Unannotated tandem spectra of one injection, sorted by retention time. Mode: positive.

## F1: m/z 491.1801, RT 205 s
{"mz": [91.8656, 185.0372, 190.9346, 211.9717, 265.1083, 267.0882, 289.1094, 291.0408, 307.1213, 325.1312, 334.6677, 343.1378, 385.1525, 427.1590, 433.3353, 445.1740, 463.1808, 491.1761],
 "y": [1, 2, 2, 2, 5, 4, 8, 2, 48, 21, 3, 5, 2, 6, 2, 65, 2, 100]}

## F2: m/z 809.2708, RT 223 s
{"mz": [125.0233, 151.0387, 165.0546, 193.0498, 211.0598, 225.0751, 229.0705, 243.0859],
 "y": [3, 4, 4, 2, 100, 2, 31, 79]}

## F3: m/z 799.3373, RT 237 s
{"mz": [82.9058, 198.0712, 334.6515, 409.1822, 413.1406, 484.3682, 605.1780, 637.2056, 670.4212, 694.9738, 746.1476],
 "y": [3, 2, 4, 11, 100, 3, 6, 20, 3, 3, 3]}

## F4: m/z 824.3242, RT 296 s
{"mz": [138.0910, 166.0496, 166.0860, 206.0806, 209.0804, 339.0973, 341.1127, 371.1212, 446.1695, 453.1288, 465.1295, 467.1429, 471.1380, 474.1669, 483.1398, 485.1543, 497.1557, 503.1636, 506.1924, 515.1620, 600.1972, 604.2284, 618.2078, 622.2340, 632.2222, 636.2204, 650.2371, 668.2401],
 "y": [21, 10, 100, 9, 10, 7, 12, 8, 8, 18, 12, 17, 8, 8, 8, 84, 7, 26, 13, 8, 12, 11, 10, 8, 23, 7, 14, 19]}

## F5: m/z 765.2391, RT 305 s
{"mz": [151.0388, 165.0545, 175.0384, 191.0338, 191.0697, 192.0735, 205.0493, 235.0762, 239.0703, 249.0542, 250.0620, 253.0858, 263.0683, 267.0649, 271.0961, 273.0751, 281.0804, 283.0963, 299.0910, 301.1074, 317.1027, 387.1428, 388.1469, 449.1223, 491.1338, 659.1754, 673.1836, 691.1997],
 "y": [28, 100, 4, 10, 11, 4, 21, 5, 5, 4, 7, 9, 8, 17, 7, 4, 29, 3, 43, 4, 6, 4, 5, 8, 13, 10, 5, 17]}

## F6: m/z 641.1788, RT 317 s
{"mz": [85.0287, 127.0394, 145.0497, 165.0544, 177.0543, 187.1110, 215.1066, 233.1171, 251.1264, 273.0656, 281.0330, 297.0619, 299.0436, 305.3712, 315.0757, 315.1967, 316.1993, 317.2024, 323.0430, 334.7805, 387.0733, 431.0995, 443.1017, 447.0972, 461.1115, 479.1225, 502.1380, 641.1782],
 "y": [6, 5, 4, 6, 9, 4, 4, 4, 5, 4, 20, 5, 28, 4, 4, 5, 5, 6, 9, 4, 4, 7, 7, 5, 100, 59, 6, 47]}

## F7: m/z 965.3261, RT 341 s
{"mz": [164.0515, 203.0524, 247.0587, 251.0523, 265.0671, 276.3260, 333.1299, 334.7943, 334.8275, 351.1441, 403.1711, 427.1212, 456.6943, 517.2081, 561.1122, 561.1936, 561.2811, 605.3495, 645.2507, 687.8965, 728.9390, 737.2565, 746.1489, 763.0747, 785.2512, 803.2662, 807.2963, 965.3226],
 "y": [5, 20, 7, 8, 27, 5, 7, 6, 5, 5, 27, 30, 5, 6, 8, 100, 5, 5, 9, 5, 5, 7, 5, 5, 21, 23, 8, 73]}

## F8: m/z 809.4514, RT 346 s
{"mz": [80.0951, 127.9825, 330.3054, 330.8752, 335.0948, 497.3457, 519.9180, 649.1992, 809.4482],
 "y": [3, 3, 3, 3, 11, 11, 4, 4, 100]}

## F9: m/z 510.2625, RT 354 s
{"mz": [137.0597, 338.2483, 356.2581, 477.9318],
 "y": [8, 9, 100, 7]}

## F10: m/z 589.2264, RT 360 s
{"mz": [82.9296, 189.0510, 216.0755, 217.0818, 334.8278, 343.9120, 352.1102, 365.1207, 379.1360, 395.1303, 427.1717, 558.2025, 559.2142, 589.2206],
 "y": [1, 6, 14, 2, 3, 2, 3, 12, 29, 11, 15, 4, 3, 100]}

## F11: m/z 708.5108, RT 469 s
{"mz": [439.2027, 495.2652, 551.3277, 607.3900, 663.4525],
 "y": [13, 87, 100, 83, 57]}

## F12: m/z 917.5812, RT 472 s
{"mz": [465.2280, 480.2510, 503.2436, 517.2244, 520.2459, 521.2535, 535.2271, 547.2335, 551.2713, 552.2647, 561.2089, 565.2439, 579.2622, 580.2698, 589.2377, 595.2518, 606.2464, 607.2545, 611.2534, 620.2291, 621.2643, 638.2746, 639.2795, 799.5472, 858.5629, 885.5506, 899.5377, 917.5738],
 "y": [3, 4, 23, 7, 4, 13, 6, 8, 20, 22, 5, 32, 70, 10, 4, 8, 17, 47, 5, 3, 32, 8, 100, 8, 5, 40, 11, 53]}

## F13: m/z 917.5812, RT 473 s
{"mz": [465.2277, 480.2508, 503.2440, 517.2226, 520.2458, 521.2542, 535.2249, 547.2342, 551.2705, 552.2659, 561.2029, 565.2439, 579.2620, 580.2709, 589.2495, 595.2533, 606.2451, 607.2549, 611.2487, 621.2640, 623.2466, 638.2698, 639.2792, 799.5530, 858.5607, 885.5493, 899.5378, 917.5743],
 "y": [3, 4, 22, 9, 4, 12, 4, 8, 19, 22, 5, 33, 63, 9, 5, 6, 16, 42, 3, 31, 3, 5, 100, 10, 3, 42, 11, 55]}

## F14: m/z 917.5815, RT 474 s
{"mz": [480.2510, 503.2437, 517.2208, 520.2445, 521.2546, 535.2281, 547.2339, 551.2698, 552.2664, 561.2061, 565.2436, 579.2621, 580.2681, 589.2407, 590.2543, 595.2517, 606.2466, 607.2547, 611.2507, 620.2328, 621.2673, 638.2708, 639.2798, 799.5494, 858.5649, 885.5526, 899.5423, 917.5746],
 "y": [4, 23, 8, 3, 13, 5, 10, 20, 26, 5, 32, 61, 9, 4, 3, 6, 16, 44, 5, 4, 31, 6, 100, 8, 5, 38, 9, 52]}

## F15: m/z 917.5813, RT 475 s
{"mz": [465.2278, 477.2650, 480.2512, 503.2439, 517.2238, 520.2488, 521.2551, 535.2266, 547.2339, 551.2605, 552.2670, 561.2178, 565.2445, 579.2618, 580.2693, 589.2494, 595.2532, 606.2479, 607.2543, 611.2497, 621.2678, 638.2716, 639.2795, 799.5486, 858.5639, 885.5509, 899.5436, 917.5732],
 "y": [3, 3, 6, 23, 9, 4, 15, 5, 9, 20, 26, 7, 35, 71, 12, 4, 7, 19, 48, 3, 31, 6, 100, 11, 3, 41, 10, 48]}

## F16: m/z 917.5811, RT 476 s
{"mz": [309.2770, 480.2512, 503.2439, 517.2209, 520.2458, 521.2532, 535.2359, 547.2339, 551.2698, 552.2659, 561.2067, 565.2441, 579.2617, 580.2671, 589.2367, 593.2394, 595.2545, 606.2473, 607.2546, 611.2483, 621.2664, 638.2675, 639.2796, 799.5494, 858.5618, 885.5511, 899.5359, 917.5735],
 "y": [3, 5, 20, 8, 4, 14, 4, 12, 22, 24, 6, 38, 67, 10, 4, 3, 6, 18, 47, 4, 30, 7, 100, 10, 3, 41, 10, 52]}

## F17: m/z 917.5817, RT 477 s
{"mz": [477.2664, 480.2552, 503.2439, 517.2234, 520.2472, 521.2549, 535.2241, 547.2321, 551.2705, 552.2673, 561.2272, 565.2444, 579.2618, 580.2686, 589.2474, 595.2543, 606.2477, 607.2549, 611.2500, 621.2679, 623.2527, 638.2740, 639.2797, 799.5511, 858.5621, 885.5513, 899.5383, 917.5740],
 "y": [3, 5, 24, 8, 5, 14, 5, 11, 22, 28, 4, 34, 68, 11, 5, 7, 19, 44, 3, 31, 3, 7, 100, 8, 3, 41, 9, 52]}

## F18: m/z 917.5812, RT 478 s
{"mz": [465.2276, 480.2536, 503.2440, 517.2225, 520.2489, 521.2534, 535.2269, 547.2340, 551.2705, 552.2793, 561.2374, 565.2441, 579.2615, 580.2684, 589.2546, 595.2536, 606.2444, 607.2543, 611.2494, 621.2664, 638.2698, 639.2797, 799.5511, 830.5619, 858.5579, 885.5505, 899.5383, 917.5737],
 "y": [3, 4, 22, 8, 4, 14, 4, 10, 20, 24, 3, 31, 72, 10, 4, 7, 17, 46, 4, 31, 5, 100, 11, 3, 4, 43, 9, 52]}

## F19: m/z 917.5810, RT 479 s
{"mz": [309.2786, 465.2278, 480.2525, 503.2440, 517.2240, 520.2492, 521.2548, 535.2381, 547.2333, 551.2701, 552.2797, 561.2049, 565.2437, 579.2620, 580.2692, 589.2384, 595.2581, 606.2471, 607.2541, 611.2481, 621.2697, 638.2731, 639.2800, 799.5533, 858.5595, 885.5511, 899.5367, 917.5755],
 "y": [3, 4, 6, 24, 7, 5, 12, 4, 10, 23, 25, 4, 33, 63, 9, 4, 5, 18, 45, 4, 32, 7, 100, 9, 4, 43, 9, 52]}

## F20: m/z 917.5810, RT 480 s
{"mz": [465.2278, 477.2665, 480.2500, 503.2445, 517.2220, 520.2450, 521.2548, 535.2349, 547.2343, 551.2700, 552.2779, 561.2435, 565.2442, 579.2615, 580.2701, 589.2390, 590.2499, 595.2559, 606.2455, 607.2543, 621.2663, 638.2729, 639.2800, 799.5502, 858.5584, 885.5516, 899.5430, 917.5740],
 "y": [3, 3, 4, 22, 7, 5, 15, 4, 8, 22, 25, 4, 33, 67, 7, 4, 3, 6, 18, 46, 28, 6, 100, 10, 3, 44, 10, 52]}

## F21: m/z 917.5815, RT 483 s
{"mz": [309.2782, 480.2537, 503.2429, 517.2195, 520.2438, 521.2546, 535.2368, 547.2317, 551.2682, 552.2787, 561.2099, 565.2441, 579.2617, 580.2697, 589.2405, 590.2533, 595.2577, 606.2472, 607.2539, 611.2474, 621.2678, 638.2743, 639.2805, 799.5486, 858.5648, 885.5504, 899.5444, 917.5746],
 "y": [4, 3, 23, 6, 5, 13, 4, 9, 22, 27, 5, 34, 64, 7, 3, 3, 3, 14, 44, 4, 30, 6, 100, 10, 5, 42, 9, 56]}

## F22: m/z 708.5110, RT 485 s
{"mz": [439.2036, 495.2652, 551.3280, 607.3905, 663.4527],
 "y": [10, 92, 100, 100, 71]}

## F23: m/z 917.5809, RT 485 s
{"mz": [480.2517, 503.2438, 517.2208, 520.2461, 521.2559, 535.2261, 547.2332, 551.2702, 552.2668, 561.2165, 565.2438, 578.2471, 579.2618, 580.2706, 589.2466, 595.2538, 606.2474, 607.2542, 611.2476, 620.2252, 621.2686, 638.2745, 639.2800, 799.5481, 858.5583, 885.5511, 899.5363, 917.5737],
 "y": [3, 22, 7, 4, 13, 6, 8, 19, 26, 6, 34, 3, 63, 9, 4, 6, 15, 44, 4, 2, 30, 7, 100, 10, 5, 41, 10, 56]}

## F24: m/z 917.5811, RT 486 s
{"mz": [309.2776, 465.2289, 480.2508, 503.2446, 517.2192, 520.2445, 521.2540, 535.2281, 547.2349, 551.2692, 552.2667, 561.2181, 565.2443, 579.2621, 580.2679, 589.2397, 595.2518, 606.2476, 607.2545, 611.2514, 621.2696, 638.2753, 639.2807, 799.5522, 858.5623, 885.5509, 899.5360, 917.5750],
 "y": [3, 4, 5, 22, 6, 4, 14, 5, 11, 22, 26, 4, 35, 65, 10, 4, 7, 17, 45, 3, 29, 7, 100, 11, 4, 42, 9, 51]}

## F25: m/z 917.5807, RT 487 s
{"mz": [309.2774, 465.2282, 480.2514, 503.2433, 517.2209, 520.2470, 521.2551, 535.2375, 547.2328, 551.2698, 552.2668, 561.2219, 565.2442, 579.2618, 580.2689, 589.2393, 595.2529, 606.2471, 607.2540, 621.2687, 623.2432, 638.2705, 639.2798, 799.5500, 858.5598, 885.5500, 899.5444, 917.5746],
 "y": [4, 3, 4, 22, 7, 4, 15, 3, 9, 20, 24, 4, 33, 65, 10, 4, 5, 15, 47, 29, 3, 5, 100, 9, 3, 41, 8, 50]}

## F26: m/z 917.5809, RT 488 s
{"mz": [309.2785, 465.2275, 480.2505, 503.2436, 517.2216, 520.2463, 521.2543, 535.2344, 547.2319, 551.2690, 552.2798, 561.2165, 565.2433, 579.2615, 580.2690, 589.2438, 595.2509, 606.2461, 607.2544, 621.2702, 623.2477, 638.2705, 639.2803, 799.5497, 858.5642, 885.5516, 899.5391, 917.5757],
 "y": [3, 5, 4, 22, 8, 4, 14, 4, 9, 21, 24, 4, 33, 72, 9, 4, 5, 20, 39, 33, 3, 8, 100, 10, 5, 42, 10, 54]}

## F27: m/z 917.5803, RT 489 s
{"mz": [309.2784, 477.2643, 480.2520, 503.2436, 517.2220, 520.2426, 521.2547, 535.2358, 547.2343, 551.2696, 552.2650, 561.2169, 565.2441, 579.2613, 580.2680, 589.2401, 595.2549, 606.2465, 607.2542, 611.2484, 621.2702, 638.2701, 639.2804, 799.5495, 858.5593, 885.5511, 899.5430, 917.5730],
 "y": [3, 3, 5, 23, 7, 5, 14, 3, 11, 20, 24, 3, 32, 66, 8, 4, 5, 16, 44, 4, 30, 6, 100, 9, 4, 39, 10, 53]}

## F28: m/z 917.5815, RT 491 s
{"mz": [480.2525, 503.2430, 517.2233, 520.2446, 521.2549, 535.2286, 547.2361, 551.2717, 552.2628, 561.2306, 565.2432, 579.2622, 580.2684, 589.2314, 595.2547, 606.2466, 607.2544, 611.2439, 620.2238, 621.2678, 623.2499, 638.2729, 639.2792, 799.5513, 858.5675, 885.5509, 899.5361, 917.5719],
 "y": [4, 23, 7, 4, 16, 5, 8, 20, 23, 4, 31, 63, 9, 3, 6, 16, 45, 4, 3, 28, 3, 6, 100, 12, 4, 38, 8, 55]}

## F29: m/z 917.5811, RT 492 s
{"mz": [309.2767, 465.2281, 480.2503, 503.2424, 517.2226, 520.2436, 521.2550, 535.2352, 547.2336, 551.2703, 552.2788, 561.2141, 565.2441, 578.2492, 579.2614, 580.2668, 589.2408, 595.2562, 606.2471, 607.2549, 621.2716, 638.2758, 639.2803, 799.5488, 858.5645, 885.5507, 899.5396, 917.5743],
 "y": [2, 2, 4, 20, 7, 4, 13, 3, 10, 21, 24, 3, 28, 3, 67, 10, 4, 5, 18, 42, 31, 5, 100, 10, 5, 42, 8, 53]}

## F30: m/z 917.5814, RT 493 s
{"mz": [465.2277, 480.2540, 503.2438, 517.2228, 520.2468, 521.2553, 535.2314, 547.2338, 551.2691, 552.2787, 561.2071, 565.2437, 579.2615, 580.2686, 589.2480, 595.2505, 606.2463, 607.2546, 611.2469, 621.2700, 638.2729, 639.2805, 799.5497, 830.5699, 858.5659, 885.5512, 899.5448, 917.5740],
 "y": [3, 4, 23, 6, 3, 14, 4, 10, 20, 26, 3, 31, 66, 10, 4, 5, 16, 42, 3, 31, 6, 100, 11, 3, 5, 38, 8, 51]}

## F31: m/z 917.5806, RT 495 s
{"mz": [309.2773, 465.2265, 480.2535, 503.2435, 517.2222, 520.2452, 521.2553, 535.2254, 547.2316, 551.2698, 552.2786, 561.2230, 565.2441, 579.2614, 580.2690, 595.2543, 606.2461, 607.2546, 611.2498, 620.2256, 621.2688, 638.2751, 639.2805, 799.5509, 858.5605, 885.5510, 899.5423, 917.5745],
 "y": [3, 3, 5, 22, 7, 5, 13, 4, 8, 22, 27, 4, 34, 63, 10, 6, 17, 45, 4, 4, 31, 5, 100, 9, 3, 44, 9, 50]}

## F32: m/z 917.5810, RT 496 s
{"mz": [309.2780, 310.2796, 465.2288, 480.2510, 503.2438, 517.2213, 520.2452, 521.2542, 535.2279, 547.2346, 551.2695, 552.2786, 565.2437, 579.2617, 580.2712, 595.2512, 606.2467, 607.2545, 611.2534, 621.2706, 638.2742, 639.2806, 799.5525, 830.5626, 858.5549, 885.5508, 899.5438, 917.5740],
 "y": [3, 3, 3, 4, 24, 6, 4, 15, 4, 8, 21, 25, 35, 65, 9, 5, 16, 47, 4, 32, 6, 100, 10, 3, 4, 41, 8, 55]}

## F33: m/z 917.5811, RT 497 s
{"mz": [465.2276, 480.2526, 503.2430, 517.2216, 520.2456, 521.2535, 535.2322, 547.2338, 551.2715, 552.2791, 561.2292, 565.2439, 579.2613, 580.2692, 589.2350, 590.2484, 595.2543, 606.2458, 607.2535, 611.2481, 621.2698, 638.2712, 639.2809, 799.5510, 858.5583, 885.5502, 899.5430, 917.5734],
 "y": [4, 5, 23, 6, 3, 14, 4, 10, 18, 24, 3, 32, 65, 10, 4, 2, 6, 17, 47, 3, 32, 6, 100, 10, 6, 43, 10, 55]}

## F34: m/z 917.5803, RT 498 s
{"mz": [309.2775, 477.2648, 480.2515, 503.2440, 517.2215, 520.2461, 521.2530, 535.2279, 547.2333, 551.2695, 552.2795, 561.2041, 565.2438, 579.2619, 580.2697, 589.2449, 595.2583, 606.2474, 607.2546, 611.2477, 621.2698, 638.2731, 639.2804, 799.5483, 858.5623, 885.5513, 899.5421, 917.5742],
 "y": [3, 2, 5, 24, 7, 5, 13, 5, 9, 21, 25, 4, 35, 66, 10, 4, 5, 17, 43, 3, 29, 7, 100, 10, 4, 41, 10, 51]}

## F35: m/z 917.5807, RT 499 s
{"mz": [465.2292, 480.2494, 503.2437, 517.2214, 520.2465, 521.2545, 535.2377, 547.2339, 551.2703, 552.2643, 565.2441, 579.2615, 580.2682, 589.2369, 595.2563, 606.2465, 607.2549, 611.2521, 620.2295, 621.2700, 638.2747, 639.2805, 799.5535, 830.5637, 858.5608, 885.5517, 899.5501, 917.5739],
 "y": [3, 3, 21, 9, 5, 16, 3, 7, 19, 23, 33, 68, 10, 4, 6, 16, 44, 4, 2, 31, 6, 100, 9, 3, 3, 44, 11, 52]}

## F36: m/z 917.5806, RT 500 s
{"mz": [309.2773, 480.2497, 503.2436, 517.2245, 520.2468, 521.2537, 535.2346, 547.2326, 551.2689, 552.2787, 561.2324, 565.2438, 579.2617, 580.2688, 589.2355, 595.2565, 606.2476, 607.2546, 611.2443, 621.2701, 623.2483, 638.2717, 639.2799, 799.5489, 858.5535, 885.5517, 899.5458, 917.5727],
 "y": [3, 4, 21, 6, 4, 13, 4, 11, 22, 28, 4, 39, 65, 9, 4, 6, 18, 46, 4, 34, 3, 7, 100, 10, 4, 43, 11, 53]}

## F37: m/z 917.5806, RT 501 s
{"mz": [309.2773, 503.2435, 517.2247, 520.2446, 521.2547, 535.2291, 547.2352, 551.2701, 552.2799, 561.2026, 565.2446, 578.2499, 579.2618, 580.2694, 589.2457, 595.2527, 606.2462, 607.2546, 611.2516, 621.2691, 623.2472, 638.2680, 639.2805, 799.5510, 858.5572, 885.5515, 899.5456, 917.5745],
 "y": [3, 20, 7, 5, 13, 4, 10, 18, 23, 5, 35, 3, 65, 8, 4, 5, 17, 44, 4, 30, 3, 6, 100, 12, 3, 35, 8, 49]}

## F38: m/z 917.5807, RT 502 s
{"mz": [309.2776, 465.2246, 480.2504, 503.2430, 517.2242, 520.2457, 521.2552, 535.2291, 547.2345, 551.2706, 552.2797, 561.2207, 565.2443, 579.2617, 580.2673, 589.2355, 595.2521, 606.2469, 607.2551, 611.2498, 621.2687, 638.2737, 639.2805, 799.5482, 858.5651, 885.5515, 899.5358, 917.5743],
 "y": [3, 2, 3, 22, 7, 3, 12, 6, 10, 19, 23, 3, 31, 66, 9, 4, 6, 16, 42, 3, 31, 7, 100, 10, 3, 43, 8, 55]}

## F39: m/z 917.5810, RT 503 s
{"mz": [309.2778, 465.2261, 480.2498, 503.2435, 517.2213, 520.2468, 521.2550, 535.2275, 547.2349, 551.2695, 552.2793, 561.2385, 565.2441, 579.2617, 580.2684, 589.2479, 595.2531, 606.2467, 607.2544, 621.2675, 623.2480, 638.2733, 639.2797, 799.5476, 858.5602, 885.5507, 899.5454, 917.5737],
 "y": [3, 4, 4, 27, 8, 4, 13, 5, 11, 20, 26, 4, 35, 68, 9, 5, 4, 18, 47, 31, 3, 6, 100, 8, 5, 42, 10, 50]}

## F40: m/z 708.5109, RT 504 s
{"mz": [439.2036, 495.2651, 551.3277, 607.3904, 663.4528],
 "y": [12, 87, 100, 84, 56]}

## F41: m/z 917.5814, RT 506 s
{"mz": [465.2265, 477.2651, 480.2536, 503.2433, 517.2215, 520.2443, 521.2542, 535.2342, 547.2338, 551.2717, 552.2647, 561.2203, 565.2435, 579.2625, 580.2708, 589.2374, 595.2515, 606.2472, 607.2549, 611.2445, 621.2703, 638.2667, 639.2798, 799.5519, 858.5618, 885.5516, 899.5410, 917.5737],
 "y": [4, 4, 4, 24, 7, 4, 14, 4, 12, 17, 23, 4, 34, 65, 10, 4, 5, 17, 44, 5, 34, 6, 100, 10, 4, 42, 10, 48]}

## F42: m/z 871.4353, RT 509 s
{"mz": [83.0857, 100.0595, 101.8865, 116.0573, 198.9679, 222.7618, 252.8942, 262.9300, 280.9409, 298.9521, 313.2725, 321.9670, 323.2846, 331.1339, 333.1505, 335.2579, 336.9668, 354.9779, 372.9883, 385.2045, 407.1865, 533.2563, 592.2698, 593.2775, 611.2178, 615.1935, 633.2059, 692.5831],
 "y": [5, 5, 4, 4, 13, 5, 4, 10, 6, 18, 66, 5, 4, 6, 100, 41, 13, 18, 48, 5, 19, 29, 23, 54, 38, 26, 23, 5]}

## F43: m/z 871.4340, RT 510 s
{"mz": [71.0219, 103.0523, 204.8869, 262.9294, 273.2766, 280.9400, 298.9508, 313.2729, 333.1502, 335.2584, 336.9655, 337.2755, 354.9777, 362.1727, 372.9877, 397.0009, 407.1871, 445.2240, 449.1972, 474.1964, 519.1790, 533.2547, 592.2687, 593.2859, 611.2181, 615.1906, 633.2049, 765.3080],
 "y": [4, 5, 6, 9, 6, 9, 18, 66, 100, 41, 12, 6, 22, 6, 54, 6, 22, 7, 7, 5, 7, 14, 10, 26, 38, 23, 30, 6]}

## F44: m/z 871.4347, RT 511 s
{"mz": [61.9702, 84.0481, 130.1283, 262.9303, 269.9056, 280.9399, 294.1827, 298.9510, 313.2738, 316.9597, 333.1506, 335.2586, 354.9770, 372.9873, 385.2030, 407.1868, 449.2020, 458.3389, 573.4802, 593.2781, 611.2191, 615.1926, 633.2002, 652.2466, 681.7961],
 "y": [5, 6, 6, 8, 7, 9, 8, 15, 59, 10, 100, 40, 24, 52, 10, 16, 8, 7, 8, 16, 41, 17, 32, 10, 8]}

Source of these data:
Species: Fraxinus pennsylvanica
Acquired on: Orbitrap Fusion
Setting: botanical garden, adult live plants
Material: leaf
Title: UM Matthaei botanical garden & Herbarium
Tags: Plant peptides
